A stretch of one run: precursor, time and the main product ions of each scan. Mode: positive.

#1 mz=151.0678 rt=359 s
149.0623; I=17
106.0397; I=15
105.0370; I=100
96.0542; I=3
95.0506; I=33
78.0434; I=2
77.0400; I=28

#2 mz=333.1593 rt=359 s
215.0271; I=11
197.0159; I=8
179.0050; I=4
160.9940; I=2
150.0659; I=13
149.0624; I=100
106.0387; I=3
105.0354; I=38

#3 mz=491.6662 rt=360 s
476.1198; I=10
475.1166; I=35
389.0984; I=10
372.0914; I=3
371.0881; I=15
345.0722; I=4
335.1062; I=14
334.1035; I=100
285.0701; I=9
273.0833; I=3
267.0594; I=8
215.0271; I=11
197.0162; I=8
179.0051; I=5
150.0659; I=7
149.0624; I=67
106.0386; I=4
105.0352; I=44

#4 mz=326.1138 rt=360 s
303.0782; I=6
225.0655; I=10
207.0536; I=4
200.0491; I=3
199.0484; I=18
181.0377; I=4
150.0667; I=9
149.0624; I=100
106.0382; I=6
105.0352; I=77
95.0500; I=3
77.0406; I=3

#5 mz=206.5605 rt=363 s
199.0479; I=3
198.0188; I=4
197.0153; I=83
184.0083; I=2
179.0049; I=48
165.9966; I=2
160.9943; I=29
150.9858; I=2
147.9864; I=3
117.0028; I=9
106.0380; I=6
105.0695; I=2
105.0356; I=100
95.0503; I=20
77.0399; I=14

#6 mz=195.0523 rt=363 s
179.0046; I=50
160.9949; I=19
135.0458; I=12
117.0026; I=12
107.0474; I=10
105.0365; I=100
95.0494; I=26
77.0381; I=9
56.9658; I=13

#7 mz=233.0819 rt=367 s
233.0789; I=24
227.0616; I=90
219.0572; I=15
215.0289; I=14
209.0539; I=30
207.0596; I=28
201.0448; I=35
197.0501; I=14
189.0459; I=100
183.0355; I=19
175.0320; I=17
171.0357; I=55
167.0275; I=15
165.0254; I=15
157.0210; I=15
153.0228; I=15
149.0132; I=27
131.0025; I=42

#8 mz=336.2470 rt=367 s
334.2116; I=19
265.1356; I=65
263.0844; I=21
247.1250; I=41
247.0916; I=32
245.0743; I=52
227.0633; I=19
215.0269; I=75
197.0164; I=27
189.0441; I=23
179.0041; I=28
150.0656; I=24
149.0611; I=100
119.0855; I=21
109.0990; I=21
106.0371; I=20
105.0345; I=56
81.0722; I=21

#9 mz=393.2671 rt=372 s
393.2672; I=100
391.2483; I=43
374.2389; I=8
373.2308; I=56
371.2161; I=6
356.2263; I=6
355.2203; I=41
337.2100; I=15
309.1814; I=6
277.1127; I=6
263.0828; I=14
261.1047; I=13
247.0883; I=15
245.0735; I=16
229.0796; I=8
227.0627; I=8
125.0974; I=11
93.0705; I=7

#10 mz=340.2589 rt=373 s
340.2596; I=100
338.2411; I=45
338.2107; I=18
338.1136; I=48
317.1357; I=14
285.0686; I=11
251.0811; I=12
245.0755; I=16
215.0257; I=19
197.0138; I=28
179.0044; I=15
163.0782; I=39
135.1198; I=12
123.1199; I=11
121.0989; I=12
107.0863; I=14
105.0353; I=51
95.0841; I=13

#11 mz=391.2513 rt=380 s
391.2501; I=100
389.2668; I=4
389.2313; I=9
387.1629; I=5
369.1969; I=2
369.1487; I=3
347.2132; I=2
343.1830; I=3
329.2050; I=4
273.1039; I=2
263.0829; I=4
247.0832; I=3
245.0763; I=3
233.1543; I=2
224.2038; I=4
163.0753; I=2
149.0602; I=2
135.0847; I=2

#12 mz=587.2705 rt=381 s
587.2700; I=100
585.3787; I=2
585.2566; I=2
584.3557; I=1
401.2360; I=2
351.1245; I=7
338.1548; I=1
337.1093; I=2
321.1460; I=4
320.1420; I=18
313.2773; I=1
289.1097; I=1
261.1115; I=3
247.0769; I=2
229.0866; I=1
227.1317; I=1
207.1046; I=1
181.0886; I=1

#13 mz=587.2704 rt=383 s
587.2690; I=100
585.3835; I=3
585.3116; I=2
585.2530; I=4
584.3605; I=1
351.1242; I=5
337.1103; I=3
321.1469; I=4
320.1428; I=20
318.1248; I=1
313.2765; I=2
261.1118; I=2
227.1295; I=1
189.1153; I=1
158.0832; I=1
149.0601; I=1
133.0887; I=1
125.0973; I=1

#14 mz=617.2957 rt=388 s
617.2953; I=100
615.3605; I=5
615.2903; I=3
614.7879; I=2
614.3735; I=2
614.2862; I=4
558.0231; I=6
540.0104; I=14
477.9937; I=5
475.9962; I=2
455.9907; I=2
415.9760; I=2
413.9803; I=2
393.9752; I=3
347.1630; I=2
346.1895; I=2
345.1841; I=8
337.1101; I=5

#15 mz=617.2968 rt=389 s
617.2951; I=100
615.4013; I=4
615.3665; I=4
615.2894; I=5
614.7939; I=3
614.2875; I=3
558.0223; I=8
540.0125; I=19
477.9943; I=7
476.0009; I=5
455.9922; I=5
415.9750; I=3
413.9804; I=3
393.9760; I=5
351.9701; I=2
347.1624; I=3
345.1861; I=3
337.1110; I=5

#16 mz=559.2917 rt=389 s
557.3661; I=62
557.3182; I=100
556.3853; I=27
556.3287; I=34
395.2000; I=56
347.1634; I=49
345.2051; I=76
279.1424; I=32
262.1404; I=28
261.1127; I=62
245.1408; I=28
233.0828; I=38
227.1334; I=32
187.1131; I=29
163.0759; I=28
149.0609; I=38
125.0962; I=31
123.0449; I=28

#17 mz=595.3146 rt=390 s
593.3745; I=37
593.3444; I=36
592.4103; I=26
577.2979; I=23
560.2957; I=58
559.2920; I=100
409.2209; I=22
395.2060; I=51
385.1832; I=23
279.1401; I=53
277.1266; I=23
263.1443; I=26
261.1293; I=23
237.0949; I=23
211.0771; I=25
187.1141; I=28
133.0653; I=26
123.0445; I=21

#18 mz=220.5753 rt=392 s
217.0740; I=3
216.0264; I=7
215.0253; I=100
203.0590; I=4
202.0168; I=3
199.0634; I=3
198.0164; I=8
197.0145; I=79
189.0433; I=3
180.0067; I=4
179.0042; I=51
160.9928; I=17
150.9857; I=3
147.9846; I=2
106.0385; I=8
105.0349; I=84
95.0515; I=11
77.0408; I=11

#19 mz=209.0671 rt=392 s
203.0634; I=6
199.0666; I=4
198.0190; I=4
197.0143; I=51
193.0405; I=4
185.0592; I=3
179.0038; I=35
160.9936; I=10
151.0692; I=3
149.0601; I=14
147.9863; I=3
142.0707; I=3
106.0403; I=4
105.0355; I=100
95.0493; I=16
84.9601; I=4
77.0389; I=10
56.9673; I=4

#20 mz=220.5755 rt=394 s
219.0188; I=3
217.0779; I=4
216.0293; I=6
215.0245; I=100
198.0178; I=5
197.0144; I=54
180.0028; I=2
179.0035; I=37
160.9921; I=16
150.9856; I=2
106.0389; I=4
105.0349; I=78
95.0492; I=12
91.0571; I=2
77.0390; I=10
56.9677; I=2

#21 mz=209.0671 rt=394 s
202.0134; I=4
199.0679; I=5
197.0146; I=52
181.0579; I=4
179.0026; I=37
175.0300; I=6
160.9944; I=13
155.0405; I=6
151.0712; I=5
149.0618; I=19
139.0090; I=3
117.0017; I=6
109.1031; I=4
106.0374; I=4
105.0349; I=100
95.0499; I=22
84.9602; I=6
77.0403; I=10

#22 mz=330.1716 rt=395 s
328.2626; I=4
313.0988; I=5
295.0867; I=5
283.1231; I=10
259.1234; I=5
231.0936; I=7
217.0772; I=8
215.0251; I=51
199.0619; I=8
197.0133; I=32
179.0037; I=23
163.0774; I=15
160.9949; I=9
149.0613; I=75
106.0370; I=5
105.0339; I=100
95.0876; I=5
81.0720; I=7

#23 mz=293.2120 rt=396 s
293.2126; I=14
291.1964; I=6
245.1066; I=5
245.0751; I=7
215.0244; I=100
197.0141; I=68
181.0411; I=6
179.0036; I=34
160.9927; I=18
160.0752; I=5
159.1173; I=5
149.0615; I=6
147.0814; I=5
133.1023; I=6
119.0869; I=7
109.1036; I=6
105.0685; I=10
105.0346; I=23

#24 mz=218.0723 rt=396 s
216.0267; I=10
215.0250; I=100
199.0696; I=6
197.0150; I=57
179.0040; I=37
171.0342; I=6
160.9926; I=12
150.9840; I=8
145.0934; I=6
106.0358; I=6
105.0342; I=92
95.0504; I=22
77.0383; I=9
56.9676; I=5

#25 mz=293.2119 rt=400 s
293.2077; I=10
215.0246; I=100
197.0139; I=66
181.0395; I=13
179.0037; I=34
163.0290; I=31
160.9929; I=17
151.1114; I=9
149.0605; I=38
145.0188; I=16
121.1020; I=10
119.0875; I=12
109.1011; I=8
107.0853; I=16
105.0341; I=90
95.0859; I=12
95.0508; I=11
93.0722; I=16

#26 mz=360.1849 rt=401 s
215.0247; I=12
197.0137; I=8
179.0038; I=5
164.0803; I=9
163.0769; I=100
106.0375; I=7
105.0343; I=93
95.0501; I=2

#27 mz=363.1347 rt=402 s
255.0570; I=2
243.1015; I=7
215.0251; I=26
197.0142; I=18
179.0035; I=11
164.0804; I=14
163.0772; I=49
160.9927; I=5
106.0378; I=14
105.0345; I=100
95.0491; I=3
77.0397; I=2

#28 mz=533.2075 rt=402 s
522.1576; I=10
521.1546; I=31
505.1501; I=6
504.1476; I=30
503.1438; I=90
400.1196; I=11
399.1163; I=51
381.1051; I=14
363.1353; I=10
362.1324; I=86
301.1133; I=32
215.0250; I=14
197.0144; I=9
179.0035; I=5
164.0805; I=12
163.0769; I=100
106.0375; I=8
105.0343; I=91

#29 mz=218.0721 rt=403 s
215.0246; I=100
198.0174; I=5
197.0149; I=62
184.0074; I=3
179.0032; I=46
175.0312; I=7
168.9939; I=5
160.9929; I=26
150.9844; I=9
106.0379; I=7
105.0348; I=87
95.0502; I=20
77.0409; I=9
56.9661; I=4

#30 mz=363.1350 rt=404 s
243.1013; I=7
215.0249; I=25
197.0141; I=18
179.0031; I=10
164.0805; I=15
163.0770; I=48
160.9927; I=5
106.0377; I=14
105.0344; I=100
95.0499; I=4
77.0396; I=2

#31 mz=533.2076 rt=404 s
522.1589; I=9
521.1544; I=30
505.1496; I=7
504.1478; I=30
503.1441; I=95
400.1197; I=12
399.1163; I=51
381.1054; I=15
363.1355; I=12
362.1325; I=84
301.1133; I=34
215.0249; I=14
197.0142; I=10
179.0036; I=5
164.0805; I=12
163.0771; I=100
106.0376; I=8
105.0343; I=93

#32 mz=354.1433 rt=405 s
343.1057; I=2
337.2122; I=2
303.0777; I=6
239.0769; I=3
200.0448; I=2
199.0466; I=8
181.0368; I=3
164.0786; I=6
163.0771; I=40
106.0375; I=8
105.0343; I=100
95.0494; I=3
77.0383; I=2

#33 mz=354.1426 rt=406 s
303.0758; I=6
281.1044; I=2
279.1057; I=2
239.0785; I=2
199.0466; I=8
181.0369; I=4
164.0800; I=3
163.0775; I=38
106.0381; I=7
105.0342; I=100
95.0499; I=5

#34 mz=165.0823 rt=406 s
106.0390; I=10
105.0363; I=100
96.0531; I=2
95.0500; I=34
77.0394; I=26

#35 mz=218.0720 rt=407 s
216.0283; I=6
215.0250; I=100
212.9879; I=4
207.0533; I=3
202.0148; I=4
197.0136; I=81
179.0035; I=41
160.9923; I=14
150.9825; I=5
148.9916; I=4
139.0073; I=3
117.0011; I=5
106.0374; I=4
105.0348; I=83
95.0485; I=16
77.0411; I=10
56.9675; I=3

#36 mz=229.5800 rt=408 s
216.0287; I=5
215.0248; I=100
198.0173; I=3
197.0140; I=71
184.0053; I=2
179.0031; I=38
163.0782; I=4
160.9927; I=19
117.0019; I=4
106.0373; I=5
105.0351; I=81
95.0497; I=13
77.0395; I=9
56.9666; I=2

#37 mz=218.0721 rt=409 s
216.0219; I=6
215.0248; I=100
198.0188; I=7
197.0150; I=84
179.0034; I=36
168.9940; I=5
163.0746; I=5
160.9917; I=19
150.9845; I=13
105.0350; I=78
95.0514; I=12
77.0392; I=11

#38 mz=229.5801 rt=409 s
227.0997; I=3
217.0767; I=3
216.0285; I=5
215.0246; I=100
203.0580; I=2
199.0657; I=3
198.0169; I=4
197.0140; I=66
179.0031; I=33
163.0754; I=4
160.9928; I=16
131.0034; I=2
117.0017; I=2
106.0371; I=5
105.0345; I=79
95.0490; I=15
77.0392; I=8
56.9662; I=3

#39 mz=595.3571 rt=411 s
595.3558; I=100
593.6841; I=30
593.3494; I=32
495.2615; I=4
451.2340; I=6
407.2083; I=6
363.1816; I=2
302.1600; I=3
301.1581; I=8
291.2338; I=3
247.2083; I=5
180.1032; I=3
177.1137; I=6
166.0914; I=3
144.0780; I=4
133.0866; I=10
121.0651; I=3
89.0602; I=5

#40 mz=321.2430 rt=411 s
321.2432; I=100
319.1975; I=80
299.1530; I=26
273.1398; I=87
259.1222; I=33
257.1064; I=23
255.1315; I=25
215.0221; I=45
207.0608; I=21
199.0697; I=37
146.9956; I=24
128.9876; I=22
123.1165; I=34
110.9766; I=21
105.0349; I=43
95.0855; I=30
91.0508; I=22
69.0717; I=25

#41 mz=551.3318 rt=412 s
551.3303; I=100
549.6589; I=55
549.3252; I=63
548.3853; I=4
495.2637; I=5
451.2354; I=10
407.2085; I=8
363.1811; I=3
291.2352; I=4
247.2086; I=6
177.1146; I=10
166.0927; I=4
165.0926; I=3
147.0816; I=3
144.0790; I=4
133.0872; I=13
121.0658; I=6
89.0604; I=10

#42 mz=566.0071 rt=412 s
566.0059; I=100
564.3354; I=44
563.9996; I=52
563.5009; I=6
563.4111; I=8
563.3644; I=4
562.4986; I=4
562.4098; I=6
495.2638; I=4
451.2359; I=8
407.2089; I=7
247.2086; I=7
177.1144; I=7
166.0928; I=3
144.0790; I=5
133.0871; I=12
121.0660; I=5
89.0606; I=9

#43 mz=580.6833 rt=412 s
580.6823; I=100
579.0100; I=38
578.8740; I=5
578.6755; I=45
578.3723; I=8
577.3817; I=2
495.2629; I=5
451.2344; I=8
407.2090; I=6
363.1812; I=3
291.2362; I=3
247.2089; I=6
177.1145; I=6
166.0923; I=4
144.0789; I=5
133.0871; I=11
121.0661; I=5
89.0605; I=7

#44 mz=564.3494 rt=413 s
562.4995; I=24
562.4088; I=36
561.4959; I=51
561.4050; I=100
543.4841; I=6
451.2356; I=5
449.3683; I=4
419.3939; I=5
407.2082; I=4
405.3788; I=3
307.2679; I=5
293.2509; I=4
247.2078; I=4
177.1148; I=5
133.0876; I=7
121.0656; I=4
95.0862; I=4
89.0607; I=6

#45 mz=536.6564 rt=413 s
536.6544; I=100
534.9830; I=74
534.8469; I=12
534.6490; I=94
534.3456; I=23
495.2629; I=7
451.2372; I=11
407.2102; I=10
363.1821; I=4
337.2084; I=6
291.2351; I=5
277.0987; I=5
247.2091; I=8
177.1139; I=7
144.0784; I=5
133.0869; I=16
121.0662; I=9
89.0610; I=10

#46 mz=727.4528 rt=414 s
727.4525; I=100
725.4514; I=3
724.9478; I=4
724.4437; I=5
495.2683; I=1
451.2398; I=2
407.2121; I=2
363.1849; I=1
291.2381; I=3
247.2108; I=4
188.1067; I=1
177.1156; I=3
166.0939; I=2
165.0940; I=1
144.0801; I=2
133.0881; I=5
121.0670; I=1
89.0613; I=3

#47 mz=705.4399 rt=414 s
705.4389; I=100
703.9387; I=1
703.4364; I=2
702.9320; I=4
702.4292; I=6
495.2674; I=1
451.2390; I=2
407.2130; I=2
337.2122; I=2
291.2386; I=2
247.2112; I=4
188.1069; I=1
177.1156; I=2
166.0936; I=2
144.0800; I=2
133.0883; I=5
121.0668; I=1
89.0613; I=3

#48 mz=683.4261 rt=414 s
683.4250; I=100
681.9216; I=1
681.4203; I=2
680.9182; I=5
680.4158; I=6
495.2684; I=1
451.2396; I=2
407.2129; I=2
291.2386; I=2
248.2147; I=1
247.2106; I=3
188.1072; I=1
177.1159; I=3
166.0934; I=2
144.0800; I=2
133.0882; I=4
121.0668; I=1
89.0610; I=2

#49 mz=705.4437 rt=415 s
705.4429; I=100
703.9424; I=1
703.4418; I=2
702.9362; I=4
702.4335; I=6
495.2700; I=1
451.2419; I=2
407.2161; I=2
337.2141; I=1
291.2393; I=2
247.2121; I=3
188.1072; I=1
177.1168; I=3
166.0942; I=2
144.0805; I=2
133.0891; I=5
121.0674; I=1
89.0619; I=2

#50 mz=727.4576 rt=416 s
727.4569; I=100
725.4590; I=3
724.9526; I=4
724.4480; I=5
495.2701; I=1
451.2420; I=2
407.2155; I=2
291.2397; I=3
247.2126; I=3
221.1443; I=1
188.1087; I=1
177.1163; I=3
166.0942; I=2
147.0841; I=1
144.0807; I=3
133.0891; I=5
121.0675; I=1
89.0618; I=3

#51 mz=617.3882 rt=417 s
617.3880; I=100
615.8817; I=1
615.3826; I=3
614.8809; I=7
614.3792; I=9
540.0203; I=2
495.2698; I=1
451.2417; I=2
407.2151; I=2
291.2403; I=2
247.2122; I=3
177.1166; I=2
166.0947; I=1
147.0833; I=1
144.0809; I=2
133.0892; I=4
121.0677; I=1
89.0620; I=2

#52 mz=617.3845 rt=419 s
617.3843; I=100
615.8783; I=1
615.3778; I=3
614.8771; I=5
614.3748; I=8
540.0179; I=1
495.2663; I=1
451.2404; I=2
407.2126; I=1
319.2312; I=4
291.2387; I=1
247.2108; I=3
177.1158; I=2
166.0939; I=1
144.0800; I=2
133.0885; I=3
121.0670; I=1
89.0613; I=2

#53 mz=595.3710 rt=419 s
595.3707; I=100
593.8630; I=1
593.3645; I=3
592.8632; I=6
592.3611; I=9
495.2667; I=1
451.2410; I=1
407.2129; I=1
291.2391; I=1
247.2106; I=3
177.1159; I=2
166.0935; I=1
165.0940; I=1
147.0828; I=1
144.0802; I=1
133.0882; I=3
121.0667; I=1
89.0614; I=2

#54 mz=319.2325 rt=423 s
319.2319; I=100
317.2072; I=10
273.1058; I=3
257.1484; I=3
251.0854; I=6
233.0754; I=5
199.0684; I=3
191.0757; I=3
183.1444; I=9
161.0693; I=4
151.1004; I=4
151.0688; I=3
149.0607; I=5
109.1039; I=4
105.0362; I=6
97.0668; I=4
95.0873; I=5
81.0722; I=4

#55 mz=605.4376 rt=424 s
605.4394; I=100
603.3849; I=1
603.2257; I=1
602.3694; I=1
602.2245; I=2
319.2317; I=1
133.0893; I=1

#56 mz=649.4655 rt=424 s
649.4666; I=100
647.9098; I=1
647.4107; I=3
646.9083; I=4
646.4080; I=5
625.3703; I=1
371.2181; I=1
369.1825; I=1
353.2107; I=1
338.1159; I=1
337.1128; I=4
133.0890; I=1
89.0620; I=1

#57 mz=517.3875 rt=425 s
517.3886; I=100
515.3762; I=1
515.3369; I=1
133.0896; I=1
89.0624; I=1

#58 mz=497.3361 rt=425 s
497.3369; I=100
495.3219; I=6
494.8290; I=7
494.3279; I=11
449.2711; I=1
433.2068; I=1
277.1041; I=1
242.2277; I=1
241.2240; I=4
229.0553; I=1
207.0614; I=1
177.1175; I=2
173.0261; I=1
155.0150; I=15
144.0821; I=1
133.0898; I=4
98.9872; I=5
89.0616; I=3

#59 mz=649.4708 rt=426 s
649.4719; I=100
647.9138; I=2
647.4186; I=10
647.3320; I=1
646.9155; I=17
646.4139; I=22
505.3226; I=1
371.2243; I=1
369.1840; I=1
353.2098; I=1
338.1207; I=1
337.1160; I=6
177.1179; I=1
144.0819; I=1
133.0899; I=1
89.0630; I=1

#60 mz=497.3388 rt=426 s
497.3388; I=100
495.8350; I=1
495.3306; I=5
494.8318; I=9
494.3289; I=12
433.2079; I=1
251.0891; I=1
241.2258; I=3
233.0785; I=1
177.1178; I=2
173.0266; I=1
155.0158; I=10
144.0822; I=1
133.0901; I=4
98.9872; I=4
89.0629; I=3
85.1045; I=1
71.0881; I=1

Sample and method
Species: Homo sapiens
Mass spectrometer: impact
Material: Urine
Method: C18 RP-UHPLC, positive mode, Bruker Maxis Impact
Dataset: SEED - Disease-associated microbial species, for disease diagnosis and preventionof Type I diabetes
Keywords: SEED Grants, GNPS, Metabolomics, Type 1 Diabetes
